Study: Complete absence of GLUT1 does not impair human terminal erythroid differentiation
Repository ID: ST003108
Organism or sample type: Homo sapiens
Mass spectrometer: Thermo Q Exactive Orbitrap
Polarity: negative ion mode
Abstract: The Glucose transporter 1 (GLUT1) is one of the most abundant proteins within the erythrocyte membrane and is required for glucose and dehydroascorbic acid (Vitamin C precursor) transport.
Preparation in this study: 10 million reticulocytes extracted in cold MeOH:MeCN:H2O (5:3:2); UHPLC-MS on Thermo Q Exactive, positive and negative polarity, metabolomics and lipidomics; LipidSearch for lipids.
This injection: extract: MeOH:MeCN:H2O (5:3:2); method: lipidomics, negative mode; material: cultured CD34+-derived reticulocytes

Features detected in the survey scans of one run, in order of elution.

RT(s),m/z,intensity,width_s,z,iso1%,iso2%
260,453.2050,8.4e4,61,1,35,-
260,443.2426,4.7e4,55,-,-,-
260,326.1881,3.6e4,66,-,-,-
260,283.1919,2.5e4,68,-,-,-
260,393.1478,2.3e4,51,-,-,-
260,306.1351,1.5e4,2,-,-,-
260,302.1480,1.4e4,4,-,-,-
260,511.3587,7.6e4,61,1,37,-
260,265.9472,6.1e4,60,-,-,-
260,371.0970,4.3e4,58,-,-,-
260,301.1300,3.0e4,65,-,-,-
260,454.1723,2.6e4,35,-,-,-
260,417.2132,2.6e4,59,-,-,-
260,280.0244,2.5e4,66,-,-,-
260,277.1446,2.4e4,49,-,-,-
260,587.3405,2.4e4,32,-,-,-
260,481.3025,1.8e4,18,-,-,-
260,773.6344,1.7e4,13,-,-,-
260,606.4490,1.6e4,12,-,-,-
260,195.1385,1.5e4,10,-,-,-
261,265.1482,1.2e5,69,-,-,-
261,327.1453,2.7e4,57,-,-,-
261,287.1504,2.3e4,57,-,-,-
261,691.5656,2.0e4,15,-,-,-
261,254.0421,2.0e4,34,-,-,-
261,299.1140,1.9e4,10,-,-,-
261,459.2247,1.8e4,4,-,-,-
261,333.1561,1.7e4,6,-,-,-
261,241.9730,1.6e4,3,-,-,-
261,366.1660,1.4e4,2,-,-,-
261,245.1029,6.2e4,66,-,-,-
261,391.3055,5.3e4,58,-,-,-
261,359.1716,3.3e4,69,-,-,-
261,341.1612,1.8e4,18,-,-,-
261,325.1666,1.6e4,8,-,-,-
261,399.2029,1.5e4,4,-,-,-
261,224.0320,1.4e4,6,-,-,-
262,250.0479,1.5e5,58,-,-,-
262,431.2291,2.7e4,62,-,-,-
262,503.2012,2.7e4,57,-,-,-
262,534.1346,2.0e4,24,-,-,-
262,214.9237,1.8e4,12,-,-,-
262,145.0860,1.7e4,24,-,-,-
262,311.2230,1.7e4,4,-,-,-
262,355.2859,1.7e4,7,-,-,-
262,190.9853,1.6e4,4,-,-,-
262,158.9382,1.6e4,10,-,-,-
262,291.1604,1.5e4,4,-,-,-
262,156.0172,9.7e4,59,-,-,-
262,206.9741,4.4e4,42,-,-,-
262,257.1032,3.8e4,84,-,-,-
262,320.9973,2.5e4,27,-,-,-
262,225.1131,2.3e4,64,-,-,-
262,398.1161,2.0e4,20,-,-,-
262,355.1769,1.9e4,33,-,-,-
262,425.3642,1.8e4,16,-,-,-
262,227.9896,1.6e4,13,-,-,-
262,171.8337,1.6e4,19,-,-,-
262,375.2017,1.5e4,10,-,-,-
262,215.9014,1.5e4,5,-,-,-
262,139.0060,1.4e5,68,-,-,-
262,339.2002,9.4e4,67,-,-,-
262,465.1267,2.6e4,55,-,-,-
262,253.1809,1.7e4,7,-,-,-
262,220.9956,1.5e4,7,-,-,-
262,161.0446,1.4e4,9,-,-,-
263,343.1404,2.6e4,60,-,-,-
263,383.2808,2.2e4,17,-,-,-
263,674.1840,2.1e4,30,-,-,-
263,255.1603,2.0e4,38,-,-,-
263,235.1337,1.7e4,10,-,-,-
263,213.9634,1.7e4,4,-,-,-
263,353.2002,1.6e4,8,-,-,-
263,131.0702,1.5e4,6,-,-,-
263,317.1971,1.4e4,17,-,-,-
263,259.1553,2.5e4,71,-,-,-
263,411.3483,2.3e4,52,-,-,-
263,259.0824,2.1e4,40,-,-,-
263,347.1716,1.6e4,11,-,-,-
263,267.1239,1.6e4,7,-,-,-
264,418.1958,3.6e4,66,-,-,-
264,285.1346,2.7e4,59,-,-,-
264,285.0983,1.9e4,23,-,-,-
264,271.1917,2.4e4,56,-,-,-
264,381.3741,1.4e4,3,-,-,-
265,329.1610,4.7e4,79,-,-,-
265,231.1236,2.0e4,26,-,-,-
265,211.1700,1.9e4,13,-,-,-
265,287.1865,1.8e4,5,-,-,-
265,297.1533,6.0e4,66,-,-,-
265,137.0266,4.6e4,72,-,-,-
265,217.1078,3.2e4,72,-,-,-
265,567.0066,2.8e4,29,-,-,-
265,705.5721,2.5e4,33,-,-,-
265,373.3146,1.9e4,8,-,-,-
265,403.0005,3.7e4,26,-,-,-
265,485.0037,2.8e4,30,-,-,-
265,423.3849,2.0e4,18,-,-,-
265,594.1235,1.9e4,14,-,-,-
265,299.2232,1.8e4,31,-,-,-
265,169.0498,1.5e4,3,-,-,-
265,128.0341,1.5e4,4,-,-,-
266,299.1867,2.8e4,70,-,-,-
266,317.1245,2.3e4,39,-,-,-
266,283.1555,2.2e4,60,-,-,-
266,264.9502,1.9e4,15,-,-,-
266,239.9457,1.8e4,9,-,-,-
266,207.0698,1.6e4,12,-,-,-
266,289.9996,1.5e4,4,-,-,-
266,329.1974,1.4e4,6,-,-,-
266,145.8645,3.7e4,52,-,-,-
266,243.1602,3.5e4,74,-,-,-
266,193.0863,1.8e4,8,-,-,-
266,245.9836,1.7e4,25,-,-,-
266,359.2079,1.5e4,4,-,-,-
266,471.2606,1.5e4,9,-,-,-
266,445.2091,1.5e4,2,-,-,-
267,187.0605,3.5e4,76,-,-,-
267,369.3013,2.8e4,64,-,-,-
267,240.9248,1.8e4,7,-,-,-
267,337.0228,1.4e4,3,-,-,-
267,373.1873,3.4e4,70,-,-,-
267,285.1711,1.9e4,49,-,-,-
267,876.1465,1.7e4,6,-,-,-
267,223.9843,1.5e4,4,-,-,-
268,391.2864,3.8e4,72,-,-,-
268,293.1800,3.5e4,67,-,-,-
268,285.2074,3.3e4,69,-,-,-
268,311.1504,1.8e4,19,-,-,-
268,459.2245,1.8e4,20,-,-,-
268,141.0910,1.7e4,17,-,-,-
268,291.1604,1.6e4,4,-,-,-
268,443.2285,1.5e4,3,-,-,-
268,192.8801,1.5e4,6,-,-,-
268,313.2022,1.3e4,6,-,-,-
268,263.9500,1.6e5,63,-,-,-
268,239.0960,4.4e4,53,-,-,-
268,313.1659,3.5e4,70,-,-,-
268,315.1814,3.0e4,60,-,-,-
268,341.1969,2.5e4,57,-,-,-
268,371.2078,2.3e4,51,-,-,-
268,387.1669,2.1e4,33,-,-,-
268,357.2286,1.9e4,19,-,-,-
268,298.2471,1.8e4,27,-,-,-
268,269.1034,1.7e4,12,-,-,-
268,227.9729,1.7e4,3,-,-,-
269,375.1816,8.4e4,73,1,26,-
269,477.2138,7.0e4,70,-,-,-
269,437.2086,5.6e4,73,-,-,-
269,245.9031,1.7e4,8,-,-,-
269,968.1953,1.6e4,12,-,-,-
269,128.0341,1.6e4,5,-,-,-
269,649.0104,1.6e4,3,-,-,-
269,289.9920,1.5e4,4,-,-,-
269,389.2186,1.4e4,4,-,-,-
269,301.1448,7.2e4,74,-,-,-
269,181.0533,4.1e4,69,-,-,-
269,271.1555,2.3e4,36,-,-,-
269,761.3912,2.3e4,18,-,-,-
269,343.2127,1.9e4,29,-,-,-
269,299.0267,1.7e4,4,-,-,-
269,182.0815,1.5e4,6,-,-,-
269,357.1562,2.4e4,55,-,-,-
269,309.1748,2.3e4,56,-,-,-
269,169.0498,1.6e4,4,-,-,-
269,1160.1678,1.5e4,2,-,-,-
269,127.0501,1.4e4,3,-,-,-
269,361.1872,1.3e4,4,-,-,-
270,227.0924,2.8e4,69,-,-,-
270,415.2343,2.5e4,56,-,-,-
270,478.2166,1.9e4,24,-,-,-
270,355.2859,1.8e4,16,-,-,-
270,225.1493,1.8e4,17,-,-,-
270,337.2369,1.7e4,9,-,-,-
270,267.1239,1.4e4,7,-,-,-
270,241.1081,5.0e4,100,-,-,-
270,397.3326,2.1e4,47,-,-,-
270,341.1610,1.8e4,15,-,-,-
270,162.0188,1.4e4,4,-,-,-
271,286.0001,3.2e4,70,-,-,-
271,205.0902,3.1e4,62,-,-,-
271,340.2035,2.3e4,32,-,-,-
271,240.9248,2.2e4,16,-,-,-
271,401.1822,1.9e4,40,-,-,-
271,254.0422,1.7e4,3,-,-,-
271,179.9547,1.7e4,10,-,-,-
271,165.0582,3.5e4,65,-,-,-
271,1159.1704,2.3e4,22,-,-,-
271,385.1874,2.1e4,49,-,-,-
271,695.3001,1.9e4,33,-,-,-
271,413.2185,1.8e4,13,-,-,-
271,325.1666,1.7e4,8,-,-,-
271,314.0782,1.6e4,3,-,-,-
272,313.2387,2.6e4,58,-,-,-
272,375.1666,2.3e4,26,-,-,-
272,213.9634,1.7e4,8,-,-,-
272,201.1491,1.5e4,4,-,-,-
272,279.0642,5.2e4,62,-,-,-
272,273.0982,2.9e4,65,-,-,-
272,339.2907,2.5e4,67,-,-,-
272,381.3742,1.5e4,4,-,-,-
272,211.1699,1.5e4,6,-,-,-
272,489.2499,5.8e4,75,-,-,-
272,312.1725,3.2e4,66,-,-,-
272,313.1299,2.2e4,51,-,-,-
272,275.1504,2.2e4,61,-,-,-
272,303.1450,1.8e4,16,-,-,-
272,325.3115,1.5e4,6,-,-,-
272,169.0974,1.3e4,4,-,-,-
273,535.4087,3.3e4,5,-,-,-
273,257.1759,2.6e4,64,-,-,-
273,245.1395,2.6e4,61,-,-,-
273,453.3954,1.9e4,15,-,-,-
273,341.2334,2.2e4,32,-,-,-
273,383.2808,2.0e4,9,-,-,-
273,840.5772,1.6e4,3,-,-,-
273,399.2393,1.6e4,4,-,-,-
273,244.9751,1.3e4,8,-,-,-
274,526.2532,1.1e5,72,-,-,-
274,166.9929,6.9e4,94,-,-,-
274,333.1559,1.7e4,17,-,-,-
274,369.1922,1.6e4,11,-,-,-
274,649.0104,1.5e4,11,-,-,-
274,192.8801,1.4e4,3,-,-,-
274,288.0309,1.7e5,87,-,-,-
274,403.1980,2.3e4,46,-,-,-
274,1160.1695,1.6e4,5,-,-,-
275,245.9035,1.6e4,5,-,-,-
275,289.9921,1.5e4,4,-,-,-
275,168.1022,1.5e4,6,-,-,-
275,471.2608,1.5e4,9,-,-,-
275,459.2608,1.7e4,5,-,-,-
275,337.0230,1.6e4,13,-,-,-
275,487.2551,1.3e4,3,-,-,-
275,162.9390,3.4e4,66,-,-,-
275,167.0705,1.8e4,10,-,-,-
275,431.1934,1.8e4,19,-,-,-
275,215.9015,1.5e4,5,-,-,-
275,223.1449,1.5e4,4,-,-,-
276,153.0217,3.1e4,63,-,-,-
276,1158.1714,2.4e4,60,-,-,-
276,371.0661,1.8e4,5,-,-,-
276,186.1129,1.7e4,5,-,-,-
276,289.0320,1.7e4,21,-,-,-
276,229.1807,1.6e4,8,-,-,-
276,744.1411,1.6e4,10,-,-,-
276,155.1068,1.5e4,10,-,-,-
276,249.8169,1.3e4,6,-,-,-
276,453.1691,7.8e4,69,-,-,-
276,227.1076,4.7e4,72,-,-,-
276,331.1766,2.5e4,62,-,-,-
276,429.1245,2.1e4,33,-,-,-
276,193.0863,2.1e4,8,-,-,-
276,283.2286,2.0e4,29,-,-,-
276,211.0973,1.9e4,36,-,-,-
276,150.0009,1.8e4,29,-,-,-
276,325.3115,1.7e4,5,-,-,-
276,353.2002,1.5e4,9,-,-,-
276,399.2029,1.5e4,8,-,-,-
277,438.1772,5.3e4,64,-,-,-
277,327.1813,2.3e4,55,-,-,-
277,479.2559,2.2e4,52,-,-,-
277,534.1343,1.9e4,4,-,-,-
277,227.9730,1.8e4,10,-,-,-
277,227.9896,1.7e4,17,-,-,-
277,297.1710,1.5e4,5,-,-,-
277,447.1347,3.7e4,66,-,-,-
277,168.9885,3.6e4,77,-,-,-
277,343.1773,2.3e4,35,-,-,-
277,361.1872,1.5e4,4,-,-,-
277,197.8074,1.4e4,7,-,-,-
277,183.0657,1.3e4,6,-,-,-
278,534.3547,2.3e4,15,-,-,-
278,264.9498,1.7e4,7,-,-,-
278,302.1481,1.6e4,7,-,-,-
278,398.1160,1.6e4,7,-,-,-
278,287.1866,1.4e4,8,-,-,-
278,371.1717,2.5e4,63,-,-,-
278,195.8506,2.0e4,22,-,-,-
278,327.2179,1.8e4,22,-,-,-
278,223.9845,1.7e4,9,-,-,-
278,267.1240,1.7e4,6,-,-,-
279,417.3228,2.1e4,29,-,-,-
279,130.9951,1.7e4,9,-,-,-
279,375.2015,1.6e4,10,-,-,-
279,761.5582,1.6e4,4,-,-,-
279,455.2029,3.0e4,58,-,-,-
279,335.0261,2.4e4,52,-,-,-
279,719.3445,2.4e4,64,-,-,-
279,389.1825,2.3e4,65,-,-,-
279,283.1191,2.3e4,40,-,-,-
279,490.2534,1.9e4,21,-,-,-
279,271.9411,1.6e4,7,-,-,-
279,495.2160,1.6e4,9,-,-,-
279,375.2939,1.5e4,2,-,-,-
279,352.1240,1.5e4,3,-,-,-
279,329.1972,1.4e4,2,-,-,-
279,255.1241,2.7e4,70,-,-,-
279,311.1505,1.7e4,5,-,-,-
279,314.0784,1.6e4,3,-,-,-
279,366.2684,1.3e4,4,-,-,-
279,137.0709,1.3e4,5,-,-,-
280,317.1970,1.6e4,5,-,-,-
280,362.0450,2.4e4,26,-,-,-
281,201.0763,3.2e4,80,-,-,-
281,551.0329,2.5e4,31,-,-,-
281,308.0069,2.1e4,14,-,-,-
281,347.0355,1.9e4,4,-,-,-
281,347.1715,1.6e4,6,-,-,-
281,299.1139,2.0e4,13,-,-,-
282,257.9474,3.5e4,39,-,-,-
282,213.0765,3.0e4,74,-,-,-
282,221.9709,2.5e4,63,-,-,-
282,401.2184,2.2e4,59,-,-,-
282,198.9071,1.6e5,52,-,-,-
282,200.9042,6.7e4,51,-,-,-
282,374.0545,3.7e4,8,-,-,-
282,310.0038,2.3e4,35,-,-,-
282,393.9445,1.4e4,4,-,-,-
282,171.8878,8.8e4,51,-,-,-
282,143.8675,6.7e4,56,-,-,-
282,173.8849,6.3e4,48,-,-,-
282,214.9034,2.8e4,56,-,-,-
282,243.0874,2.6e4,62,-,-,-
282,192.8801,1.8e4,3,-,-,-
282,404.1051,1.8e4,2,-,-,-
282,877.1449,1.3e4,3,-,-,-
283,218.8762,2.0e5,41,-,-,-
283,191.8576,2.0e5,50,-,-,-
283,182.9294,1.5e5,4,-,-,-
283,211.9289,1.3e5,57,-,-,-
283,244.9653,1.1e5,43,-,-,-
283,193.8535,8.7e4,48,-,-,-
283,195.9326,7.3e4,4,-,-,-
283,220.8727,6.4e4,38,-,-,-
283,184.9266,6.3e4,8,-,-,-
283,218.9218,4.5e4,40,-,-,-
283,222.9518,4.3e4,5,-,-,-
283,187.8841,4.2e4,47,-,-,-
283,145.8645,3.5e4,2,-,-,-
283,155.9102,3.4e4,48,-,-,-
283,157.9073,2.9e4,46,-,-,-
283,188.8832,2.6e4,5,-,-,-
283,377.0861,2.6e4,4,-,-,-
283,238.9481,2.5e4,33,-,-,-
283,194.8771,2.4e4,18,-,-,-
283,220.9204,2.4e4,28,-,-,-
283,147.8598,2.3e4,39,-,-,-
283,249.8168,1.8e4,3,-,-,-
283,229.0716,1.6e4,10,-,-,-
283,219.9773,1.1e5,4,-,-,-
283,192.8558,9.4e4,59,-,-,-
283,194.9552,6.1e4,4,-,-,-
283,237.9502,5.7e4,25,-,-,-
283,176.9802,5.2e4,4,-,-,-
283,231.9434,4.9e4,5,-,-,-
283,213.9259,4.5e4,43,-,-,-
283,186.8863,4.4e4,4,-,-,-
283,132.8668,4.3e4,4,-,-,-
283,213.9055,4.1e4,28,-,-,-
283,197.9059,3.9e4,25,-,-,-
283,203.9996,3.8e4,4,-,-,-
283,169.8334,3.4e4,3,-,-,-
283,249.8920,3.0e4,3,-,-,-
283,134.8638,2.8e4,4,-,-,-
283,179.9548,2.6e4,3,-,-,-
283,178.9777,2.5e4,4,-,-,-
283,215.9017,2.3e4,5,-,-,-
283,206.9213,2.3e4,2,-,-,-
283,289.9027,2.1e4,2,-,-,-
283,197.9297,2.1e4,6,-,-,-
283,175.9617,1.5e4,2,-,-,-
284,192.9581,1.7e5,4,-,-,-
284,190.8587,1.4e5,67,-,-,-
284,174.8282,1.4e5,4,-,-,-
284,210.9310,1.3e5,32,-,-,-
284,197.8517,1.1e5,4,-,-,-
284,195.8547,7.8e4,4,-,-,-
284,212.9271,7.7e4,14,-,-,-
284,238.9689,7.5e4,5,-,-,-
284,144.8653,6.6e4,70,-,-,-
284,204.9242,5.8e4,3,-,-,-
284,199.8494,4.7e4,4,-,-,-
284,176.8255,4.7e4,5,-,-,-
284,217.8779,4.6e4,17,-,-,-
284,146.8624,4.5e4,69,-,-,-
284,244.8970,4.2e4,2,-,-,-
284,236.9919,4.2e4,3,-,-,-
284,177.9049,4.0e4,3,-,-,-
284,434.2188,3.8e4,11,-,-,-
284,295.8203,3.5e4,2,-,-,-
284,320.8421,3.4e4,2,-,-,-
284,220.9957,3.3e4,5,-,-,-
284,293.8234,2.9e4,2,-,-,-
284,337.2366,2.8e4,6,-,-,-
284,190.9854,2.7e4,16,-,-,-
284,202.9870,2.7e4,3,-,-,-
284,179.9020,2.6e4,2,-,-,-
284,322.8392,2.6e4,2,-,-,-
284,171.8845,2.3e4,3,-,-,-
